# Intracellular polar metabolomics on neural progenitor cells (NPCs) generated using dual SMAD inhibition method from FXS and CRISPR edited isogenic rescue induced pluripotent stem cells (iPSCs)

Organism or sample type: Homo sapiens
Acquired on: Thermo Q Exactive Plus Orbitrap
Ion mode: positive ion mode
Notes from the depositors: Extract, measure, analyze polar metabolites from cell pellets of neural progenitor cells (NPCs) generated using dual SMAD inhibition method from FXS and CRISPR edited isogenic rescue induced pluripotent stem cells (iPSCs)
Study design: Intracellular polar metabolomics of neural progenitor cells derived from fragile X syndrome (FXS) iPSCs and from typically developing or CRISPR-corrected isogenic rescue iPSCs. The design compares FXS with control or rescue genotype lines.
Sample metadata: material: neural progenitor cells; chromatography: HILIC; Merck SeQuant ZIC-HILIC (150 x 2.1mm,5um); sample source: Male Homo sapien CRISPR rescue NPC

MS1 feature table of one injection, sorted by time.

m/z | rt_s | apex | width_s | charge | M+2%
239.102 | 47 | 2.1e5 | 17 | - | -
268.059 | 47 | 9.4e4 | 11 | - | -
254.102 | 47 | 7.4e4 | 23 | - | -
180.077 | 47 | 5.5e4 | 9 | - | -
239.248 | 47 | 4.9e4 | 13 | - | -
118.083 | 49 | 1.2e5 | 21 | - | -
158.040 | 49 | 9.6e4 | 91 | - | -
83.050 | 49 | 7.8e4 | 31 | - | -
156.077 | 49 | 6.8e4 | 24 | - | -
72.045 | 49 | 6.8e4 | 14 | - | -
268.245 | 49 | 6.1e4 | 19 | - | -
173.071 | 49 | 5.8e4 | 19 | - | -
251.096 | 50 | 9.8e4 | 23 | - | -
224.103 | 50 | 4.9e4 | 16 | - | -
246.097 | 51 | 8.1e4 | 30 | - | -
139.098 | 51 | 7.7e4 | 24 | - | -
136.057 | 53 | 1.4e5 | 23 | - | -
189.102 | 53 | 6.8e4 | 14 | - | -
189.066 | 54 | 7.0e4 | 9 | - | -
160.901 | 56 | 5.8e4 | 16 | - | -
193.108 | 56 | 5.1e4 | 13 | - | -
222.116 | 57 | 1.1e5 | 10 | - | -
176.082 | 59 | 1.0e5 | 57 | - | -
115.123 | 59 | 8.2e4 | 7 | - | -
257.960 | 59 | 7.7e4 | 16 | - | -
182.048 | 59 | 7.7e4 | 9 | - | -
271.111 | 59 | 7.6e4 | 14 | - | -
210.076 | 59 | 7.0e4 | 16 | - | -
96.064 | 59 | 6.1e4 | 13 | - | -
108.081 | 60 | 1.3e5 | 13 | - | -
192.175 | 60 | 1.2e5 | 47 | - | -
268.145 | 60 | 1.0e5 | 17 | - | -
206.067 | 60 | 8.3e4 | 60 | - | -
175.108 | 60 | 8.2e4 | 50 | - | -
250.988 | 60 | 8.2e4 | 57 | - | -
222.076 | 60 | 7.7e4 | 24 | - | -
122.097 | 60 | 7.4e4 | 21 | - | -
142.106 | 60 | 6.9e4 | 9 | - | -
268.064 | 60 | 5.8e4 | 11 | - | -
381.079 | 60 | 5.8e4 | 11 | - | -
